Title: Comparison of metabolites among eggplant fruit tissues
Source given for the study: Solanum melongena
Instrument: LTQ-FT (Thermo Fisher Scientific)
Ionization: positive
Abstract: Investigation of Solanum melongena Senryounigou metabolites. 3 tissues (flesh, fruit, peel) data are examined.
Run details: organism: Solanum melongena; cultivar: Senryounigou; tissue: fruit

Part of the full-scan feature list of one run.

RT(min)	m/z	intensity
56.09	378.016	1.8e3
56.09	376.019	1.7e3
56.19	772.594	1.1e3
56.19	740.523	8.9e2
56.19	1109.661	7.5e2
56.19	1102.609	6.6e2
56.24	309.998	1.0e3
56.24	1081.616	8.9e2
56.24	1141.708	8.1e2
56.24	236.180	5.4e2
56.28	379.044	6.4e2
56.33	1139.701	2.1e3
56.33	1132.613	8.5e2
56.33	380.042	5.0e2
56.38	236.184	2.7e3
56.38	716.523	1.4e3
56.38	872.656	7.7e2
56.38	561.789	6.3e2
56.43	871.600	2.5e3
56.43	873.532	1.1e3
56.43	567.420	9.5e2
56.43	1118.595	6.0e2
56.43	436.283	5.6e2
56.43	378.057	4.1e2
56.48	552.428	1.6e3
56.48	745.594	1.1e3
56.52	551.425	2.2e3
56.52	1125.560	9.7e2
56.52	1123.862	9.6e2
56.52	873.557	6.8e2
56.57	568.428	3.0e3
56.57	378.016	1.9e3
56.57	714.483	1.8e3
56.57	714.572	1.6e3
56.57	1118.823	1.1e3
56.62	714.518	2.5e3
56.66	1140.703	3.4e3
56.66	1140.747	2.6e3
56.66	1142.659	2.5e3
56.66	1132.832	2.3e3
56.66	714.503	1.5e3
56.66	1132.566	1.2e3
56.66	714.608	8.5e2
